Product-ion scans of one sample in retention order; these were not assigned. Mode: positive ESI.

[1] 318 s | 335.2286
strong (>30%): 149.059 106.042 217.113 315.246 266.935 163.141 198.950 181.003 284.020 333.210 275.131 333.161 333.285 135.080 201.113 275.887 296.040 300.201

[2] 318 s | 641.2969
strong (>30%): 282.275 589.336 158.099 135.087 235.141 300.288 416.176 460.084 627.387 297.976 536.079 95.083 142.077 153.021 229.128 264.268 344.211 91.058

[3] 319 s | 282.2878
strong (>30%): 252.268 264.271 253.274 265.248
medium (5-30%): 109.100 118.926 137.098 94.066 110.981 137.134 194.198 264.213 152.115 179.141 202.084 224.874 119.074 211.204

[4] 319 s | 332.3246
strong (>30%): 149.060
medium (5-30%): 150.062 105.034 330.295 277.217 193.094 304.186 106.035 173.096 107.086 147.122 150.137 115.959 177.876 263.055 314.304 149.140 284.067

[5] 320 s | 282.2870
strong (>30%): 252.267 198.057 150.140 223.133 245.232 243.147 125.099 263.910 267.156 105.034 115.004 161.136 142.132 195.180 196.170 237.225 266.091 143.108

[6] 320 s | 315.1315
strong (>30%): 149.060
medium (5-30%): 105.034 150.063
weak (<5%): 106.035 177.091 279.237 167.140

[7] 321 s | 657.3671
strong (>30%): 339.111 338.107 340.113
medium (5-30%): 337.107 149.062 469.234 415.223 227.123 175.136 291.192 451.234 121.067 157.021 286.192 339.158 167.088 189.123 209.148

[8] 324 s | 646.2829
strong (>30%): 337.105 149.060
medium (5-30%): 315.124 105.033 150.063 316.127 332.151 332.316
weak (<5%): 333.148 106.037 293.221 317.134 335.215 270.223

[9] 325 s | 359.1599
strong (>30%): 149.060 163.076 105.033
medium (5-30%): 150.063
weak (<5%): 106.037 208.051 341.296 237.071 155.106 164.079 324.294 107.039 185.024 322.310 105.069 263.280 310.151 137.056

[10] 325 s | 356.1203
strong (>30%): 149.060
medium (5-30%): 105.033 163.072 338.144 311.188 339.671 285.070 149.138 251.224 323.324 93.068 234.078 251.186 285.195 295.189 300.221 332.139 354.232

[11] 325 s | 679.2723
strong (>30%): 365.136 337.105
medium (5-30%): 366.139 338.112 367.142 676.438 304.203 363.432 349.161 337.731 575.855
weak (<5%): 117.069 451.227 475.352 253.102 281.083 311.143 328.215

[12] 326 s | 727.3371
strong (>30%): 411.235 337.106 183.120 119.085 146.105 117.069 225.162 155.088 646.316 647.315 487.241 165.092 115.056 413.231 128.061 141.077 177.045 266.013

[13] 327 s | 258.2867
strong (>30%): 163.076 240.267 225.184 105.032 241.270 99.078 189.110 171.102 229.114 209.062 163.807 183.136 256.056 187.153 117.088 223.136
medium (5-30%): 196.128 103.077

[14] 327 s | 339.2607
strong (>30%): 337.105
weak (<5%): 163.080 202.065 247.127 214.152 275.124 337.197 221.115 257.978 304.196 154.134 260.112 229.104 318.661 98.977 177.166 313.098 135.084

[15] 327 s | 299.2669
strong (>30%): 284.294
medium (5-30%): 266.282 141.127 97.101 165.131 219.215 254.253 245.226 257.246 276.161 253.252 222.030 105.033 161.139 259.129 290.222 191.170 263.236

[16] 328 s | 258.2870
strong (>30%): 171.101 240.271 127.039 205.100 125.098 193.163 91.054 163.075 198.998 246.107 177.166 229.113 237.044 105.033 123.082 123.115 255.782

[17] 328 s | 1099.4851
strong (>30%): 1095.498 1097.428 859.373 740.330 979.415 739.327 620.284 197.133 171.119 258.135 861.408 207.116 297.159 499.240 800.352 919.384 1039.433 130.080

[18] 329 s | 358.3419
strong (>30%): 163.076 322.310
medium (5-30%): 105.033 340.322 164.075 323.314 292.296 356.304 127.113
weak (<5%): 256.262 204.172 141.093 136.124 133.059 135.078 105.071 106.039 112.079

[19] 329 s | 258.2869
strong (>30%): 105.034 240.268 163.076 99.042 142.094 203.181 164.079 179.114 221.149 240.245 236.772 242.233 200.004 241.225 129.066 239.167 103.075 117.090

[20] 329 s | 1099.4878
strong (>30%): 1095.506 619.295 195.118 859.377 1096.508 679.315 799.410 292.891 757.342 167.083 417.245 477.260 740.348 919.392 207.116 211.146 375.232 219.115

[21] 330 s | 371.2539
strong (>30%): 189.113 125.094 356.212 171.101 172.107 127.112 227.128 222.092 337.242 202.087 107.049 128.116 274.179 312.136 149.061 163.080 251.156 353.274

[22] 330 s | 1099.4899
strong (>30%): 979.422 1095.510 739.333 1096.524 919.395 207.115 559.264 417.255 679.313 143.086 191.086 799.346 259.138 859.366 921.385 681.322 435.244 560.268

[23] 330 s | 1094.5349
strong (>30%): 859.372 167.087 233.133 958.438 211.109 245.132 979.426 957.441 300.183 193.098 213.127 919.376 223.115 259.150 795.396 1018.456 208.115 717.350

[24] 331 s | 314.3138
strong (>30%): 149.060
medium (5-30%): 105.035 296.294 150.062 295.225 266.280 106.036
weak (<5%): 279.228 151.119 135.112 137.130 277.213 95.091 128.119 314.309 203.154 121.063 155.107

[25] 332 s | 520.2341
strong (>30%): 149.059 293.100 337.127 184.072
medium (5-30%): 105.033 360.272 193.088 150.063 294.102 94.107 137.135 480.486 512.764 175.111 195.099 235.162 331.244 452.321

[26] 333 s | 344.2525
strong (>30%): 163.074 105.035
medium (5-30%): 291.192 164.078 162.943 193.124 323.095 147.120 99.109 136.921 194.123 325.189 227.126 308.268 106.035 324.136 205.157 296.303

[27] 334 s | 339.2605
strong (>30%): 337.104
medium (5-30%): 337.234
weak (<5%): 228.100 163.071 124.121 191.145 170.034 254.220 303.240 323.181 284.218 319.261 321.097 277.213 125.139 175.098 279.222 305.241

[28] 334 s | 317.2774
strong (>30%): 149.059 281.250 105.034
medium (5-30%): 150.063 245.225 141.129 253.252 106.037 263.237 109.101 155.141 161.131 147.120 299.261 95.083 165.125 111.117 149.130

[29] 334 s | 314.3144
strong (>30%): 296.295 149.059
medium (5-30%): 297.299 105.034 150.064 266.281 312.327
weak (<5%): 225.223 245.222 278.285 197.157 121.098 135.116 279.263 298.302 239.102 148.943 295.223

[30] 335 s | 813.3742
strong (>30%): 251.176 205.117 733.364 166.075 168.091 195.117 513.242 183.114 201.127 514.240 146.101 169.099 685.879 91.053 179.089 207.130 269.158 171.111

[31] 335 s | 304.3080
strong (>30%): 123.081 212.237 215.169 114.062 191.110 213.243 293.684 95.081 187.091 261.120 221.109 229.191 91.052 105.032 147.040 174.147 191.187 214.062

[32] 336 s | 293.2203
strong (>30%): 177.129 275.197 151.111 247.205 152.112 223.131 107.047 277.216
medium (5-30%): 213.092 285.077 111.087 163.149 169.065 92.056 177.161 105.040 205.154 277.182

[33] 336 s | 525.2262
strong (>30%): 523.279 157.086 277.802 122.040 283.213 397.216 432.203 493.287 105.067 165.131 263.116 377.175 156.046 176.046 182.034 195.102 256.113 282.154

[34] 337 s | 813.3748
strong (>30%): 115.053 181.106 774.384 733.353 453.235 732.351 811.443 251.182 504.304 753.332 337.100 458.188 570.799 281.149 373.220 495.303 105.071 311.206

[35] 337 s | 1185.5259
strong (>30%): 946.416 1065.440 1005.426 1066.447 885.375 765.343 1181.547 503.287 245.130 945.417 1182.546 564.294 1126.474 299.185 886.379 705.330 207.113 825.359

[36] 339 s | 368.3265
strong (>30%): 366.139 307.264
medium (5-30%): 308.271 106.085 350.306 249.142 269.174 351.247 325.839 267.157 102.928 345.238 169.045 133.068 184.071 121.101 161.134 164.110

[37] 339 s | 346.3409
strong (>30%): 328.323 329.326 105.034 106.037 163.076 310.310 311.310
medium (5-30%): 207.175 136.117 165.051 280.233 245.232 165.085 269.283 227.245 298.304 307.684 123.009

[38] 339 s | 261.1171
strong (>30%): 111.081 139.074 168.108 120.087 243.228 180.995 243.156 243.200 259.155 259.210

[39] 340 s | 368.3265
strong (>30%): 366.141 307.264
medium (5-30%): 106.086 221.077 151.099 231.212 334.222 107.094 287.125 295.237 113.098 169.096 232.896 315.203 325.193 335.295 357.217 111.050

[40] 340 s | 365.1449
strong (>30%): 363.153 243.104 199.082 106.052 324.666 307.263 317.204 149.028 180.108 189.166 281.183 356.781 123.082 244.998 330.225 175.027 175.142 203.021

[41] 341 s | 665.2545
strong (>30%): 351.120 337.105 352.123
medium (5-30%): 338.105 365.130 320.253 154.055 353.129 410.271 123.044 330.142 639.093 283.080 120.087 195.102 207.078 291.114 325.199

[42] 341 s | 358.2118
strong (>30%): 163.075 281.151 105.033
medium (5-30%): 297.296 149.061 296.303 282.159 164.076 199.074 107.048 178.095 349.176 91.056 193.080 133.065 200.077 230.080 276.207

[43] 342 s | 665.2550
strong (>30%): 337.104 351.120 352.120
medium (5-30%): 338.104 663.402 353.129 492.316 564.282 147.076 268.060 486.361 314.173 384.258
weak (<5%): 261.117 335.233 401.256 409.237 143.972

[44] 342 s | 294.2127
strong (>30%): 219.210 219.173 254.163 119.084 139.112 237.154 167.152 105.079 275.193 171.033 237.219 185.130 195.102 233.193 292.189 129.100 229.182 253.014

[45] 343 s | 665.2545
strong (>30%): 351.119 337.105 352.125
medium (5-30%): 119.085 338.108 575.860 662.384 361.181 200.127 245.139 289.170 301.925 144.075 223.139 295.206 337.169 431.207 115.075

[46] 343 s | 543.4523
strong (>30%): 272.221
medium (5-30%): 273.226
weak (<5%): 106.039 526.341 177.089 377.187 333.205 90.056 274.225 446.786 488.244 123.046 397.192 476.207 498.514 105.034 109.097 124.092

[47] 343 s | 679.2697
strong (>30%): 365.135 337.103 351.119
medium (5-30%): 367.140 366.139 677.361 151.113 338.112 123.041 221.136 387.218 124.134 143.086 226.140 233.133 261.107 188.150 321.229

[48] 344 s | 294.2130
strong (>30%): 279.231 125.106 249.952 277.182 235.172 263.084 109.097 258.157 119.087 95.087 159.138 209.212 237.182 95.050 109.064 117.069 137.137 151.113

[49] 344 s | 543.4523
strong (>30%): 272.222 273.226
medium (5-30%): 265.179 507.465 541.381 269.080 97.071 395.672 95.087 417.259 95.052 130.080 130.996 318.143 107.084 210.070 489.488 93.070

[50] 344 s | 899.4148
strong (>30%): 277.196 141.070 222.142 213.131 539.260 187.106 297.297 479.240 723.230 316.189 117.071 146.113 337.224 194.120 195.115 296.295 599.257 850.329

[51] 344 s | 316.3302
strong (>30%): 149.059 298.309 105.034
medium (5-30%): 150.063 254.284 106.038 262.239 163.075 213.164 264.249 280.306 123.112 243.119 207.175 299.323 98.977 293.156 93.072

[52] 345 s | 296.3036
strong (>30%): 294.205 149.130 279.234 123.115 189.163 255.236 119.085 99.081
medium (5-30%): 109.102 153.092 239.235 285.063 112.079 223.127 244.221 115.060 121.100 126.981

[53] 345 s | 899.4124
strong (>30%): 479.231 599.281 897.373 117.070 129.069 818.389 107.086 119.084 895.454 147.116 193.098 896.444 356.683 659.300 691.446 149.097 155.086 235.131

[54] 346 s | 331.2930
strong (>30%): 149.059
medium (5-30%): 105.032 150.065 329.176 195.046 280.200
weak (<5%): 203.185 233.111 313.092 278.087 169.122 310.316 137.095 163.075 251.161 293.197 292.296 110.995

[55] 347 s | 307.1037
strong (>30%): 291.196 163.075
medium (5-30%): 153.092 292.198 105.033 273.183 165.091 171.102 177.127 179.106 263.200 245.190 109.029 164.080 123.042 151.112 305.164
weak (<5%): 131.084

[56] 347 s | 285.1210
strong (>30%): 163.076 105.034
medium (5-30%): 164.079 106.038 251.197
weak (<5%): 151.155 141.126 181.166 209.114 135.119 136.122 147.116 125.059 217.198 249.051 120.093 139.119 143.110

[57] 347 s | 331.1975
strong (>30%): 149.059
medium (5-30%): 105.033 150.064 201.116 313.194 138.138 289.158 245.076
weak (<5%): 230.110 299.120 109.099 218.154 97.065 243.181 272.243 127.975 209.120 276.102

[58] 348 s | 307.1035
strong (>30%): 163.075 291.195
medium (5-30%): 105.033 165.093 164.081 193.118 263.200 229.095 157.123 153.091 117.069 163.983 177.090 289.161 151.116 171.100 207.146 269.211

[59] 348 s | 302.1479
strong (>30%): 163.076
medium (5-30%): 105.034 106.037 167.111 123.082 191.066 123.117 145.096 153.018 300.228 120.089 156.130 239.170 107.043 112.081 164.076 221.101 148.122

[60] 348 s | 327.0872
strong (>30%): 152.062 285.312 105.030 109.101 169.125 149.062 222.098 239.195 278.087 237.902 303.289 180.060 286.270 325.283 175.013 195.177 273.126 163.072

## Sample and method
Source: Homo sapiens
Acquired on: maXis
Study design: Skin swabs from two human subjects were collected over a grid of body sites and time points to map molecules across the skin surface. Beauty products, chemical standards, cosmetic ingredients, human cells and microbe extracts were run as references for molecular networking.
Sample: material: skin swab
Study: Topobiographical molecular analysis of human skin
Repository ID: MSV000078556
